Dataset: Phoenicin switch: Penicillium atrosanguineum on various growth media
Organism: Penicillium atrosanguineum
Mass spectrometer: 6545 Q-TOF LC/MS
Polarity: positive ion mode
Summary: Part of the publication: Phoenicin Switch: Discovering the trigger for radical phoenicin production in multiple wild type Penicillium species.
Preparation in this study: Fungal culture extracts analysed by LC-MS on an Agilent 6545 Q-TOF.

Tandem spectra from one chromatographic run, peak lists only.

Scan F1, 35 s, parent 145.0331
55.934 162
59.939 24
60.986 42
62.929 68
62.982 999
65.939 42
84.962 18
86.952 32
103.960 12
104.008 320
104.073 12
114.919 41

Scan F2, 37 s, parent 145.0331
40.931 15
55.936 19
58.961 19
62.982 150
96.961 125
102.998 17
104.009 999
104.128 20
127.039 25

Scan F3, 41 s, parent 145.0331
62.982 196
96.961 160
98.975 15
103.855 13
104.009 999
109.968 26
145.036 21

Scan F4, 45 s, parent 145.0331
55.933 48
62.981 307
94.966 35
96.960 227
99.041 25
104.009 999

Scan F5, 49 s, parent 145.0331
43.018 36
55.935 121
60.984 32
62.982 999
96.960 10
104.008 525
105.946 10

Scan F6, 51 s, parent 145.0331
55.933 50
62.982 114
96.961 162
104.008 999
109.968 22
132.905 37
145.036 18

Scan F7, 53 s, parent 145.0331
41.037 33
43.018 86
55.934 198
58.946 15
62.982 999
72.082 72
85.943 51
103.954 99
104.008 599

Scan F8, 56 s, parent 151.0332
66.018 340
68.982 260
110.009 999
111.008 10

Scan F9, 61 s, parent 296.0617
86.096 72
104.107 999
212.853 13
236.992 577

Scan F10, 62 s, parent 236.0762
149.012 752
161.995 16
162.042 999
162.088 12
163.039 47
177.065 522

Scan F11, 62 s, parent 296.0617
86.097 56
104.107 522
236.992 335
237.988 6
296.066 999

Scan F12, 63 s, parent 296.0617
86.097 239
104.107 999
236.992 144
296.064 20

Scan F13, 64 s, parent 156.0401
68.974 7
96.968 23
110.071 13
112.052 286
156.043 999

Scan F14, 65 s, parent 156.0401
96.967 25
110.070 17
112.052 275
156.042 999

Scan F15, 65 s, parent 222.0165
86.096 44
104.107 101
105.110 31
162.946 83
222.020 999

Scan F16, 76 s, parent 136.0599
55.029 12
65.014 31
65.038 20
67.030 28
77.039 11
82.040 28
91.054 257
92.024 89
94.040 129
107.049 89
109.050 17
118.064 11
119.035 911
136.062 999

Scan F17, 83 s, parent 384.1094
55.017 30
57.034 72
69.034 29
71.012 20
73.029 22
85.028 20
119.035 27
121.052 34
136.062 574
137.045 31
148.062 188
162.078 999
188.057 566
192.052 500
206.068 100
216.050 41
234.062 158
252.072 288

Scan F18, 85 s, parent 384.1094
55.017 43
57.033 48
73.028 21
99.007 21
119.035 38
121.050 39
135.066 34
136.062 606
137.045 30
148.061 171
160.062 23
162.077 999
188.057 575
192.052 565
206.067 72
216.051 28
234.061 164
252.073 273

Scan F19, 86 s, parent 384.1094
55.017 28
57.033 51
69.034 30
71.013 20
119.035 32
121.051 28
135.066 25
136.062 533
137.045 23
148.061 185
160.062 20
162.078 999
188.057 480
192.052 525
206.067 64
216.051 27
234.062 144
252.073 252

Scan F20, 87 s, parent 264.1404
84.044 28
98.060 21
126.055 268
138.055 999
144.065 128
168.065 361
186.076 340
204.087 423
264.142 10

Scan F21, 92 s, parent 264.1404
84.044 33
96.044 16
98.060 27
109.028 11
126.055 321
138.055 999
144.065 147
168.065 398
186.076 353
204.086 489

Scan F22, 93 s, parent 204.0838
60.044 23
81.033 17
84.044 47
85.048 15
86.099 17
96.044 46
97.028 34
98.060 100
109.028 17
114.054 14
126.055 348
132.104 26
133.105 26
138.055 999
144.065 234
168.065 119
186.075 76
204.087 70

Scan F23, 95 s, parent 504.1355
60.081 17
127.032 250
145.043 11
154.131 12
171.023 10
185.098 58
186.105 175
242.099 12
383.069 43
401.078 164
417.068 16
442.147 15
460.153 999
461.157 34
504.141 25

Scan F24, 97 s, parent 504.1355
60.081 27
100.021 12
127.032 232
154.132 12
185.098 57
186.106 171
219.063 11
257.048 13
275.053 31
383.067 44
401.081 139
432.155 13
460.154 999
461.159 21
504.139 35

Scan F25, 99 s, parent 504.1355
60.081 26
86.097 14
127.032 458
128.034 11
145.041 13
185.098 38
186.106 250
275.058 18
368.101 12
383.064 32
399.069 13
401.081 153
432.160 15
437.997 12
442.137 12
460.153 999
461.157 30
504.140 22

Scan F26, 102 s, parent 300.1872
70.065 141
86.097 40
154.084 19
183.149 112
187.108 999
199.977 14
210.067 24
211.143 144
215.035 15
217.991 12
235.046 12
240.082 13
259.017 20
282.182 15
300.191 512

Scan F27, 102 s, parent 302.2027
60.054 12
72.081 27
86.097 253
90.055 11
170.995 28
185.165 999
186.168 28
189.112 35
189.122 99
203.064 15
203.137 70
209.127 13
213.159 740
214.164 19
284.199 19
302.206 92

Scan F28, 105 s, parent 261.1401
84.044 46
86.097 107
102.054 33
113.042 14
129.072 13
130.048 18
132.102 350
151.038 16
179.032 16
186.107 59
197.128 757
215.141 14
225.123 77
226.126 12
230.098 26
231.101 23
243.134 999
246.049 12

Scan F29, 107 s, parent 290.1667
60.044 28
86.097 177
87.055 24
113.071 23
131.081 645
132.102 391
159.076 999
203.138 117
219.135 19
272.160 32
290.170 59

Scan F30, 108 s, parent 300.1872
70.065 134
86.097 48
116.071 16
126.093 12
183.149 136
187.107 999
191.037 25
200.045 13
211.144 213
300.191 704

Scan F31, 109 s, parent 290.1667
44.049 12
60.044 35
86.096 191
87.055 19
113.071 12
131.082 709
132.102 391
159.076 999
203.139 124
219.134 23
227.138 15
245.148 14
272.161 25
290.171 53

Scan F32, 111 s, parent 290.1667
44.049 18
60.045 21
86.096 192
87.055 18
113.071 27
131.082 646
132.102 395
159.076 999
160.079 11
173.129 15
201.122 23
203.138 125
219.134 45
254.147 14
272.160 47

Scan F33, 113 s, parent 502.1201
60.081 109
67.041 29
125.017 16
126.024 10
127.033 89
185.098 34
186.106 21
273.041 37
371.070 17
381.053 21
399.063 387
400.065 18
415.060 35
430.145 36
443.053 11
458.137 999
459.140 40
502.125 78

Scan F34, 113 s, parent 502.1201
60.081 396
67.017 86
67.041 378
98.989 62
125.017 328
126.024 263
127.032 999
185.094 77
189.054 63
193.043 74
217.049 260
219.024 74
245.044 100
246.050 78
273.039 91
274.043 81
325.062 65
371.068 235

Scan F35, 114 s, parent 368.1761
70.028 15
72.080 15
87.055 24
114.090 19
119.049 16
136.074 37
159.113 578
165.054 30
182.081 280
187.107 999
208.082 14
221.127 65
235.145 14
249.122 42
281.149 42
305.143 16
332.158 20
350.164 39

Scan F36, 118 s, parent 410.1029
136.061 82
186.221 74
187.226 38
229.115 24
235.107 19
249.158 20
257.042 10
275.054 10
277.153 17
336.104 10
340.062 10
348.109 11
354.113 11
364.101 20
366.121 11
382.114 226
392.099 103
410.109 999

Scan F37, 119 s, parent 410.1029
41.039 10
72.080 8
84.044 9
136.062 103
186.221 82
187.225 13
201.127 16
247.132 10
257.045 16
275.052 17
326.120 14
337.088 8
338.125 11
353.111 8
354.120 39
382.114 202
392.099 77
410.109 999

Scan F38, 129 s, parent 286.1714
59.073 24
70.065 999
70.101 13
86.095 43
104.108 21
110.095 17
113.108 26
116.067 34
127.086 421
128.073 29
141.103 20
143.119 15
154.072 20
155.082 49
173.090 62
215.140 51
229.154 123
269.154 19

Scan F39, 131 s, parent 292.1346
60.044 34
84.045 36
86.097 14
98.060 26
108.044 90
109.028 13
126.055 777
138.055 162
144.066 19
154.050 34
155.035 12
168.065 316
172.059 16
186.076 158
196.058 13
214.072 410
232.081 999
274.124 10

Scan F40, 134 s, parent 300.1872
70.065 27
86.097 42
116.071 999
157.133 241
169.097 10
185.099 17
185.129 165
300.191 33

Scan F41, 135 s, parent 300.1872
70.065 34
86.096 47
116.071 999
157.133 214
169.097 19
185.098 11
185.128 120
300.191 30

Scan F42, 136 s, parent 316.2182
70.066 21
86.096 248
116.072 47
169.097 22
171.148 43
173.130 24
180.065 19
185.093 23
199.142 41
199.180 999
200.184 23
203.139 199
226.938 18
227.176 641
229.089 20
256.129 20
299.208 17
316.223 130

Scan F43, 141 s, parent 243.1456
77.038 16
121.065 999
123.092 357
243.148 508

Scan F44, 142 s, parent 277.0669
69.034 69
129.069 72
131.086 43
147.080 91
151.040 42
157.063 75
159.080 52
161.061 29
175.075 450
177.054 39
185.060 98
187.074 38
191.034 151
203.070 623
213.055 181
231.065 760
241.048 89
259.060 999

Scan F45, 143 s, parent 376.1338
131.050 75
159.043 96
160.051 46
175.038 73
225.091 675
243.101 74
251.105 78
269.117 309
279.101 337
295.096 619
297.111 369
305.080 122
313.107 153
314.138 54
323.091 490
341.102 185
359.112 999
376.138 189

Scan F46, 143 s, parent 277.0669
43.018 30
69.034 45
129.069 79
131.085 32
135.045 32
147.081 92
151.038 35
157.065 74
159.079 29
175.075 453
177.054 31
185.060 141
191.034 113
203.070 547
213.053 211
231.065 714
241.049 71
259.060 999

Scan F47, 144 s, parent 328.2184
70.065 174
72.081 23
86.096 17
116.071 16
117.072 21
118.087 13
132.101 16
155.150 10
169.133 64
183.148 69
185.164 10
197.129 100
211.144 132
213.159 8
215.139 342
229.154 554
310.213 9
328.223 999

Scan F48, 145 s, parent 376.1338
119.050 65
159.043 95
160.053 59
175.038 98
225.091 696
243.102 70
251.107 89
269.117 457
279.101 440
295.096 582
297.111 472
305.080 107
313.106 178
314.137 56
323.092 526
341.102 163
359.112 999
376.139 259

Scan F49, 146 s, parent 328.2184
70.065 107
72.082 25
75.026 20
86.097 18
116.071 8
120.079 12
132.102 15
169.133 84
183.148 76
197.128 201
211.144 56
213.161 9
215.138 224
229.155 696
310.211 8
328.223 999

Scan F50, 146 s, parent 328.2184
70.065 94
72.081 24
86.096 24
116.071 16
117.074 17
132.101 14
156.102 9
169.133 46
183.149 52
197.128 217
211.144 82
213.159 9
215.138 155
229.154 738
231.169 8
310.216 10
328.223 999

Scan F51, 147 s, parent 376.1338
86.097 173
131.048 177
159.044 152
175.037 112
225.091 536
251.106 68
269.117 450
279.101 369
295.096 536
297.111 312
299.089 72
305.079 132
313.106 144
314.135 82
323.091 407
341.100 144
359.111 999
376.138 217

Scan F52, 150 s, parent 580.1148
302.065 42
320.059 16
330.044 999
331.044 28
332.058 12
348.053 49
358.038 44
387.065 83
415.058 20
433.069 172
451.080 19
505.091 160
580.121 56

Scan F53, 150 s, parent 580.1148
69.034 27
83.060 25
84.044 27
129.065 60
130.049 29
249.021 18
256.043 20
274.053 30
284.040 103
286.052 23
302.048 125
302.065 129
305.010 45
312.032 106
314.047 21
330.044 999
331.043 30
332.057 19

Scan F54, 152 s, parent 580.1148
213.158 7
330.042 113
348.051 31
358.038 11
387.060 40
415.056 12
433.070 188
434.073 7
451.082 14
505.088 57
562.118 11
566.529 10
580.122 999

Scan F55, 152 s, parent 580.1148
145.060 10
302.066 77
320.058 26
330.043 999
331.044 19
332.056 20
348.055 35
358.039 48
387.065 60
414.059 10
415.059 47
433.069 179
487.082 11
505.092 153
506.099 11
580.121 67

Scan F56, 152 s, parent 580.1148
83.060 38
84.044 41
129.065 86
130.050 28
199.072 37
274.054 47
274.070 45
284.037 143
286.052 28
302.048 150
302.062 95
304.065 41
305.008 46
312.032 98
330.043 999
331.046 30
414.060 33
505.092 28

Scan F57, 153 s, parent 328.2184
70.065 235
75.025 13
117.074 28
118.086 17
126.055 15
128.107 10
132.098 12
169.133 599
183.148 27
197.128 999
198.128 14
211.145 16
215.141 41
229.153 71
231.170 159
297.120 12
310.207 23
328.222 952

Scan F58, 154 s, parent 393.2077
83.061 40
120.081 211
156.076 18
166.086 999
167.088 75
182.129 110
183.112 117
185.165 22
200.139 215
210.121 127
211.107 56
228.133 312
233.165 31
261.159 40
361.000 21
375.203 683
376.187 155
393.212 373

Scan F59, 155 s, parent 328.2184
70.065 255
72.081 40
75.025 29
117.071 16
128.067 18
132.100 29
169.133 472
183.148 35
197.128 999
197.871 17
211.145 47
214.118 17
215.141 17
229.155 58
231.170 73
286.219 26
310.211 23
328.221 783

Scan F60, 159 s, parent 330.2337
72.081 236
86.097 43
132.103 10
136.076 25
137.078 26
166.086 12
171.109 14
171.149 650
172.150 14
185.165 81
199.109 14
199.144 999
213.160 59
220.056 12
231.171 69
285.203 12
312.232 13
330.238 118
